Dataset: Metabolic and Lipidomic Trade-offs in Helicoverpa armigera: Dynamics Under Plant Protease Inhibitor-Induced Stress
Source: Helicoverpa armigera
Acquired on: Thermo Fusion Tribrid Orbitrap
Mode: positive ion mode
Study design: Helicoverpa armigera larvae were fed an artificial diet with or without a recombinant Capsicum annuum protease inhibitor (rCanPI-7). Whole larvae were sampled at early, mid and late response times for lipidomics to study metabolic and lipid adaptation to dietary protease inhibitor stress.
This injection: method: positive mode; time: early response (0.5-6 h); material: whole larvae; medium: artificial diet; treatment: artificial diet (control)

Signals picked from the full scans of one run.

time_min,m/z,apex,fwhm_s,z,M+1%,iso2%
9.81,918.4459,2.2e5,13,-,-,-
9.81,620.5253,1.7e5,18,-,-,-
9.81,619.4329,1.2e5,20,-,-,-
9.84,295.2266,1.0e6,15,1,19,-
9.84,447.3468,9.9e5,20,1,29,-
9.84,712.4913,9.6e5,22,-,-,-
9.84,538.5195,9.0e5,26,1,40,-
9.84,453.3339,7.6e5,15,1,48,-
9.84,469.3285,3.5e5,18,1,42,-
9.84,700.5190,3.2e5,11,1,57,-
9.84,826.5954,2.9e5,11,1,58,-
9.84,672.5770,2.3e5,13,-,-,-
9.84,597.4877,2.3e5,11,-,-,-
9.84,566.4778,2.3e5,49,1,39,-
9.84,428.3815,2.1e5,11,-,-,-
9.84,635.5241,1.6e5,15,-,-,-
9.84,549.4517,1.6e5,24,-,-,-
9.84,475.3887,1.4e5,13,-,-,-
9.84,797.5536,1.0e5,18,-,-,-
9.87,780.5002,1.0e6,11,1,48,-
9.87,598.5043,3.7e5,17,-,-,-
9.87,787.0623,3.6e5,11,-,-,-
9.87,774.1281,3.4e5,11,-,-,-
9.87,475.3781,2.5e5,13,-,-,-
9.87,879.4969,2.0e5,22,-,-,-
9.87,1171.2855,1.6e5,11,-,-,-
9.87,948.7137,1.2e5,17,-,-,-
9.87,961.6743,8.1e4,69,-,-,-
9.90,818.5104,1.1e6,13,1,51,15
9.90,781.5141,1.0e6,11,-,-,-
9.90,791.5444,9.9e5,9,2,65,-
9.90,857.5150,5.7e5,20,1,48,-
9.90,750.0300,5.3e5,7,2,80,-
9.90,938.5102,4.1e5,15,1,38,-
9.90,760.5482,3.9e5,15,1,34,-
9.90,860.4942,3.8e5,13,1,47,-
9.90,614.5362,3.7e5,22,-,-,-
9.90,202.0776,2.6e5,9,-,-,-
9.90,1182.2786,2.6e5,7,2,158,-
9.90,496.5088,2.3e5,17,-,-,-
9.90,447.1167,2.2e5,13,-,-,-
9.90,655.4780,2.0e5,11,-,-,-
9.90,789.5277,2.0e5,9,-,-,-
9.90,1172.2892,1.9e5,7,-,-,-
9.90,672.5261,1.8e5,11,-,-,-
9.90,887.5136,1.7e5,15,-,-,-
9.90,512.4190,1.6e5,26,-,-,-
9.90,788.5784,1.5e5,18,-,-,-
9.90,538.4471,1.2e5,11,-,-,-
9.90,279.1589,1.2e5,28,-,-,-
9.90,615.4387,1.1e5,20,-,-,-
9.93,780.6091,7.0e5,11,1,51,31
9.93,824.5931,6.0e5,15,1,50,-
9.93,978.7602,5.5e5,15,1,53,33
9.93,639.5306,4.6e5,13,1,43,-
9.93,780.6330,3.5e5,11,-,-,-
9.93,781.6219,1.9e5,13,-,-,-
9.93,645.4965,1.9e5,17,-,-,-
9.93,830.5701,1.4e5,17,-,-,-
9.93,1181.7572,1.1e5,15,-,-,-
9.96,700.4916,7.6e5,17,1,40,-
9.96,1192.3091,3.1e5,13,2,182,-
9.96,1181.8207,2.9e5,9,1,60,-
9.96,678.5063,2.5e5,11,-,-,-
9.96,431.3858,2.4e5,15,1,42,-
9.96,662.4756,1.4e5,11,-,-,-
9.96,621.5200,1.2e5,11,-,-,-
9.96,1006.4987,1.1e5,22,-,-,-
9.96,942.7384,8.0e4,25,-,-,-
9.99,426.4304,4.1e5,18,1,30,-
9.99,972.7138,1.5e5,17,-,-,-
9.99,615.5385,1.3e5,22,-,-,-
9.99,794.6135,1.2e5,27,-,-,-
9.99,836.6236,8.9e4,21,-,-,-
9.99,496.4206,7.2e4,19,-,-,-
9.99,733.4791,6.7e4,17,-,-,-
10.02,776.5811,9.8e5,15,1,41,10
10.02,407.2903,7.0e5,17,1,34,-
10.02,675.5080,6.1e5,15,1,49,10
10.02,553.3898,1.3e5,15,-,-,-
10.02,718.5388,1.1e5,9,-,-,-
10.02,600.5071,6.9e4,13,-,-,-
10.02,521.3812,5.6e4,15,-,-,-
10.05,531.4079,6.6e5,15,1,38,-
10.05,516.4256,2.9e5,23,1,30,-
10.05,983.7154,1.9e5,62,-,-,-
10.05,673.4811,1.1e5,9,-,-,-
10.05,711.4970,7.4e4,7,-,-,-
10.05,556.4421,6.3e4,23,-,-,-
10.08,902.5759,7.5e5,15,1,51,20
10.08,589.4827,6.1e5,15,1,42,-
10.08,726.5066,4.5e5,17,1,47,-
10.08,571.5128,3.3e5,19,-,-,-
10.08,471.3832,1.3e5,11,-,-,-
10.08,557.4553,1.2e5,19,-,-,-
10.08,462.3610,1.2e5,21,-,-,-
10.08,885.5426,1.1e5,19,-,-,-
10.08,669.5498,8.2e4,15,-,-,-
10.08,816.5741,7.9e4,11,1,81,-
10.08,385.3505,7.8e4,21,-,-,-
10.11,704.5227,8.4e5,23,1,42,11
10.11,747.5174,7.6e5,16,1,39,12
10.11,575.5032,7.5e5,17,1,46,11
10.11,760.5126,5.3e5,21,1,53,-
10.11,769.4998,4.5e5,17,1,45,-
10.11,528.4988,2.9e5,21,1,53,-
10.11,705.5545,2.7e5,19,1,43,-
10.11,791.4818,1.7e5,14,1,45,-
10.11,564.5353,1.7e5,19,-,-,-
10.11,608.4657,1.3e5,23,-,-,-
10.11,638.4991,1.2e5,10,-,-,-
10.11,979.6854,1.1e5,25,-,-,-
10.11,962.6781,9.3e4,11,-,-,-
10.11,312.1651,7.0e4,16,-,-,-
10.11,940.7228,6.7e4,11,-,-,-
10.15,794.5779,8.0e5,12,1,50,15
10.15,671.4649,7.9e5,16,1,36,-
10.15,799.5332,6.5e5,14,1,50,17
10.15,297.2422,4.8e5,34,-,-,-
10.15,635.5138,2.8e5,16,1,34,-
10.15,905.5129,2.7e5,19,1,51,-
10.15,739.5359,2.5e5,16,1,38,-
10.15,337.2735,1.6e5,17,-,-,-
10.15,429.3727,1.2e5,19,-,-,-
10.15,353.2684,1.2e5,16,-,-,-
10.15,973.5006,1.0e5,15,-,-,-
10.15,957.6991,9.1e4,19,-,-,-
10.15,571.4331,8.8e4,25,-,-,-
10.15,563.4667,8.2e4,19,-,-,-
10.15,556.4937,7.2e4,11,-,-,-
10.15,674.5058,6.1e4,19,-,-,-
10.15,691.4496,5.6e4,10,-,-,-
10.18,861.5489,9.7e5,16,1,46,18
10.18,883.5310,9.0e5,16,1,50,-
10.18,279.2317,7.6e5,27,1,24,-
10.18,601.5190,5.2e5,19,1,50,-
10.18,623.4626,1.9e5,16,1,42,-
10.18,617.4545,1.4e5,16,-,-,-
10.18,710.4732,1.2e5,14,1,46,-
10.18,846.5491,1.1e5,8,-,-,-
10.18,634.5406,9.6e4,21,-,-,-
10.18,445.3345,8.0e4,17,-,-,-
10.21,624.5199,8.0e5,28,1,41,-
10.21,790.5595,7.0e5,17,1,45,-
10.21,696.5409,5.0e5,16,1,38,-
10.21,645.4490,1.2e5,15,-,-,-
10.21,311.1851,7.8e4,21,-,-,-
10.21,770.5341,6.4e4,14,-,-,-
10.21,339.2891,6.1e4,25,-,-,-
10.24,965.7055,5.0e5,17,1,59,-
10.24,808.5105,3.0e5,16,1,46,-
10.24,736.5333,2.3e5,19,1,44,-
10.24,872.5647,2.1e5,16,1,49,-
10.24,623.5356,2.1e5,17,1,58,-
10.24,758.5336,1.8e5,10,-,-,-
10.24,664.5145,1.2e5,10,-,-,-
10.24,830.4925,1.1e5,12,-,-,-
10.24,489.3141,1.0e5,23,-,-,-
10.24,709.5259,9.3e4,25,-,-,-
10.24,638.5353,8.0e4,10,-,-,-
10.24,610.5409,6.5e4,8,-,-,-
10.24,438.3789,6.3e4,19,-,-,-
10.24,599.3798,5.3e4,15,-,-,-
10.24,771.5057,5.2e4,12,-,-,-
10.28,790.5362,4.5e5,19,-,-,-
10.28,963.6903,4.1e5,14,1,65,-
10.28,820.5076,3.9e5,10,-,-,-
10.28,617.4755,2.5e5,10,-,-,-
10.28,722.5130,2.0e5,10,-,-,-
10.28,581.5147,1.2e5,10,-,-,-
10.28,768.4966,1.2e5,8,-,-,-
10.28,582.5085,1.1e5,21,1,36,-
10.28,445.2881,9.6e4,25,-,-,-
10.28,795.5151,9.5e4,12,-,-,-
10.28,299.2579,9.1e4,25,-,-,-
10.28,723.5411,8.5e4,12,-,-,-
10.28,624.5556,8.0e4,14,-,-,-
10.31,647.5125,8.6e5,15,1,46,-
10.31,866.5755,4.9e5,12,-,-,-
10.31,612.5197,2.2e5,14,-,-,-
10.31,699.5430,1.9e5,8,-,-,-
10.31,810.5286,1.8e5,12,-,-,-
10.31,843.5585,7.8e4,8,-,-,-
10.31,353.2321,5.5e4,8,-,-,-
10.34,608.5251,9.4e5,8,1,36,-
10.34,764.5223,9.3e5,13,1,57,-
10.34,626.5358,9.2e5,8,1,35,-
10.34,958.7345,8.9e5,29,1,66,-
10.34,573.4490,7.9e5,10,1,34,-
10.34,960.7500,6.9e5,19,-,-,-
10.34,490.4618,5.2e5,8,-,-,-
10.34,654.5677,4.7e5,8,1,50,-
10.34,600.5199,4.6e5,10,-,-,-
10.34,713.5442,3.2e5,17,-,-,-
10.34,788.5344,2.8e5,17,-,-,-
10.34,758.4713,2.6e5,8,-,-,-
10.34,637.5401,2.2e5,8,-,-,-
10.37,714.5449,4.7e5,6,-,-,-
10.37,277.2161,4.5e5,8,1,29,-
10.37,619.5307,2.2e5,8,-,-,-
10.37,956.7183,2.1e5,38,-,-,-
10.37,820.6297,2.1e5,10,-,-,-
10.37,296.2300,2.0e5,8,-,-,-
10.37,313.2735,8.6e4,27,-,-,-
10.40,832.5848,8.9e5,7,-,-,-
10.43,203.0854,9.3e5,12,-,-,-
10.43,727.5754,9.3e5,37,-,-,-
10.43,677.5242,8.8e5,12,-,-,-
10.43,573.4882,8.1e5,12,-,-,-
10.49,692.5664,5.5e5,28,-,-,-
10.49,718.5383,3.5e5,14,-,-,-
10.49,464.1432,3.4e5,285,-,-,-
10.52,854.5759,9.0e5,24,1,65,-
10.52,744.5341,5.1e5,12,-,-,-
10.55,782.6492,1.1e6,12,-,-,-
10.58,1196.8376,6.4e5,10,2,78,-
10.61,787.5846,1.0e6,19,-,-,-
10.61,1174.8103,5.5e5,24,-,-,-
10.63,732.5737,9.0e5,19,-,-,-
10.63,338.3416,3.8e5,33,-,-,-
10.66,784.5410,8.6e5,14,-,-,-
10.69,826.6053,9.7e5,31,-,-,-
10.69,654.5567,9.4e5,17,-,-,-
10.69,795.0658,7.8e5,21,-,-,-
10.69,747.5627,6.4e5,19,-,-,-
10.69,782.6739,5.6e5,10,-,-,-
10.69,710.5587,3.4e5,11,-,-,-
10.69,555.4980,3.0e5,14,-,-,-
10.72,591.4988,5.3e5,12,-,-,-
10.72,553.4830,3.5e5,11,-,-,-
10.75,782.6493,6.5e5,12,-,-,-
10.77,492.4777,9.9e5,10,1,34,-
10.77,612.5927,9.5e5,12,1,44,-
10.77,691.5395,8.0e5,11,-,-,-
10.77,723.5406,7.7e5,12,1,40,96
10.77,827.6119,6.2e5,17,-,-,-
10.77,617.5146,5.8e5,18,1,56,-
10.77,886.5495,5.2e5,14,-,-,-
10.77,1182.3254,5.0e5,14,2,114,-
10.77,883.5985,4.8e5,14,-,-,-
10.77,601.4803,4.2e5,16,-,-,-
10.77,879.5778,4.2e5,16,-,-,-
10.77,577.5192,4.1e5,16,-,-,-
10.77,635.5243,4.1e5,18,-,-,-
10.77,1197.8302,4.1e5,10,-,-,-
10.77,749.5307,3.9e5,10,-,-,-
10.77,956.7180,2.5e5,12,-,-,-
10.77,596.5134,1.5e5,12,-,-,-
10.80,631.4905,1.0e6,7,-,-,-
10.80,700.5719,9.0e5,12,-,-,-
10.80,563.5033,8.8e5,16,1,59,-
10.80,673.5289,6.8e5,14,1,38,-
10.80,573.4489,6.0e5,12,-,-,-
10.80,762.5282,5.4e5,12,-,-,-
10.80,801.5479,5.4e5,10,-,-,-
10.80,532.4701,5.2e5,9,-,-,-
10.80,936.7482,5.0e5,10,-,-,-
10.80,333.2997,2.2e5,14,-,-,-
10.83,599.4647,9.7e5,11,1,46,-
10.83,792.5740,7.2e5,9,1,53,-
10.83,369.3514,4.1e5,12,-,-,-
10.86,961.7531,1.0e6,28,-,-,-
10.86,721.5865,8.2e5,9,1,28,-
10.86,934.7348,7.9e5,14,1,44,-
10.86,581.5141,7.8e5,14,1,33,-
10.86,608.5252,6.7e5,11,1,54,-
10.86,603.4963,5.4e5,9,-,-,-
10.86,810.5260,5.2e5,7,-,-,-
10.86,691.5762,4.9e5,14,1,62,96
10.86,698.5133,4.2e5,7,-,-,-
10.86,504.4778,3.5e5,9,-,-,-
10.86,559.4722,2.4e5,12,-,-,-
10.86,615.4962,1.4e5,11,-,-,-
10.89,944.7548,6.8e5,16,1,66,-
10.89,760.4868,6.7e5,9,1,55,-
10.89,598.5417,6.2e5,16,-,-,-
10.89,717.4883,5.6e5,7,-,-,-
10.89,716.5533,5.2e5,11,1,73,-
10.89,932.7186,4.8e5,17,1,59,-
10.89,580.4932,4.0e5,9,-,-,-
10.89,567.4983,3.2e5,11,-,-,-
10.89,544.4570,2.3e5,16,-,-,-
10.92,804.6121,9.9e5,7,1,48,-
10.92,959.7379,4.8e5,31,-,-,-
10.95,610.5407,7.2e5,14,1,46,-
10.95,593.5140,5.6e5,12,-,-,-
10.95,604.3701,5.2e5,9,-,-,-
10.95,750.5434,4.0e5,11,-,-,-
10.95,584.5255,3.6e5,12,-,-,-
10.95,624.5194,1.7e5,9,-,-,-
10.95,822.6485,1.3e5,11,-,-,-
10.98,427.2514,5.3e5,11,-,-,-
10.98,587.3437,2.6e5,9,-,-,-
11.01,663.5447,6.6e5,16,-,-,-
11.01,703.6046,4.9e5,7,-,-,-
11.01,607.3912,3.3e5,7,-,-,-
11.01,556.5298,2.9e5,9,-,-,-
11.01,703.6217,2.7e5,7,-,-,-
11.01,787.5051,2.1e5,7,-,-,-
11.01,834.5993,2.1e5,7,-,-,-
11.07,601.5192,8.6e5,14,-,-,-
11.07,202.0776,5.6e5,38,-,-,-
11.10,856.5915,3.8e5,19,-,-,-
11.10,727.5459,3.7e5,16,-,-,-
11.10,664.5474,2.9e5,14,-,-,-
11.13,704.5223,7.3e5,17,-,-,-
11.18,758.5063,9.4e5,9,-,-,-
11.18,424.4511,5.0e5,14,-,-,-
11.18,740.5463,5.0e5,14,-,-,-
11.18,1149.3454,4.2e5,12,-,-,-
11.18,554.5143,4.0e5,17,-,-,-
11.18,576.4983,3.8e5,22,-,-,-
11.21,1161.3494,8.5e5,17,2,137,-
11.21,1173.3456,5.6e5,15,-,-,-
11.21,536.5036,4.3e5,15,-,-,-
11.21,758.4845,2.7e5,14,-,-,-
11.24,778.1112,1.0e6,12,-,-,-
11.24,791.1423,9.9e5,12,-,-,-
11.24,1162.8549,5.9e5,19,-,-,-
11.24,797.0819,3.2e5,22,-,-,-
11.27,708.5767,6.2e5,15,-,-,-
11.27,784.4952,5.2e5,19,-,-,-
11.30,1174.3572,9.8e5,17,2,177,-
11.32,700.5280,1.0e6,15,1,48,-
11.32,1172.8433,8.4e5,8,-,-,-
11.32,822.5395,8.1e5,22,-,-,-
11.32,1188.3691,8.0e5,15,-,-,-
11.32,1199.3592,7.3e5,14,-,-,-
11.32,579.4985,5.6e5,15,-,-,-
11.32,745.6028,4.8e5,12,-,-,-
11.32,1176.3648,4.4e5,10,-,-,-
11.32,621.5289,1.9e5,10,-,-,-
11.35,874.5560,7.6e5,21,-,-,-
11.35,828.6234,4.9e5,29,1,62,-
11.35,848.5397,4.5e5,20,-,-,-
11.35,1188.8706,4.0e5,12,-,-,-
11.35,908.6215,2.5e5,17,-,-,-
11.38,584.5262,4.5e5,12,-,-,-
11.41,738.5889,5.6e5,12,1,54,-
11.41,823.5442,3.6e5,10,-,-,-
11.41,468.4777,2.7e5,12,-,-,-
11.44,594.5090,7.9e5,12,1,47,-
11.44,918.7403,6.4e5,55,-,-,-
11.44,832.5823,6.0e5,15,1,56,-
11.44,577.5193,5.8e5,10,-,-,-
11.44,739.5735,5.8e5,14,-,-,-
11.44,556.5302,5.8e5,10,-,-,-
11.44,692.5221,5.3e5,22,1,58,-
11.44,792.6302,3.9e5,9,-,-,-
11.44,1185.7346,2.9e5,22,-,-,-
11.47,769.5839,6.7e5,12,-,-,-
11.47,587.4651,4.9e5,12,-,-,-
11.47,565.4827,3.7e5,26,-,-,-
11.47,550.5193,3.7e5,12,-,-,-
11.47,960.7483,3.2e5,15,-,-,-
11.47,415.3569,1.9e5,21,-,-,-
11.47,333.2997,1.8e5,12,-,-,-
11.47,263.2368,1.4e5,17,-,-,-
11.50,748.5269,9.8e5,12,1,48,-
11.50,711.5406,7.5e5,10,-,-,-
11.50,640.6243,7.1e5,12,1,64,-
11.50,949.7108,2.7e5,16,-,-,-
11.50,707.5710,2.3e5,9,-,-,-
11.52,561.4880,8.8e5,24,1,42,-
11.52,560.5017,8.1e5,10,1,52,-
11.52,532.5090,7.3e5,12,-,-,-
11.52,497.4564,2.7e5,24,-,-,-
11.52,544.5089,2.7e5,14,-,-,-
11.55,942.7398,1.0e6,19,1,72,-
11.55,674.5355,4.7e5,12,-,-,-
11.55,572.4887,4.0e5,17,-,-,-
11.55,916.7254,3.1e5,19,-,-,-
11.55,602.5119,2.9e5,10,-,-,-
11.55,514.4832,2.0e5,12,-,-,-
11.58,744.5031,5.0e5,19,-,-,-
11.58,744.5864,4.4e5,16,-,-,-
11.58,928.7603,2.9e5,14,-,-,-
11.58,816.5767,2.2e5,19,-,-,-
11.58,875.7126,2.2e5,14,-,-,-
11.58,595.5296,1.8e5,16,-,-,-
11.61,578.5139,9.2e5,16,1,48,-
11.61,661.5516,2.7e5,9,-,-,-
11.64,603.5347,9.1e5,17,1,50,-
11.64,714.5432,7.5e5,12,1,34,-
11.64,1199.9778,3.9e5,21,-,-,-
11.64,590.5505,2.6e5,10,-,-,-
11.64,592.5022,1.9e5,17,-,-,-
11.64,949.7885,1.7e5,12,-,-,-
11.67,754.5763,6.9e5,16,1,48,-
11.67,515.4128,6.5e5,12,1,36,-
11.67,768.5911,5.6e5,12,1,44,-
11.67,583.4698,5.6e5,12,1,54,-
11.67,613.4809,5.0e5,19,1,61,-
11.67,926.7452,4.6e5,14,1,65,-
11.67,567.5352,4.1e5,9,-,-,-
11.67,792.5497,3.4e5,12,-,-,-
11.70,788.5167,5.9e5,17,1,60,-
11.70,557.4542,3.0e5,12,1,52,-
11.70,261.2212,2.1e5,10,-,-,-
11.70,447.1171,1.3e5,17,-,-,-
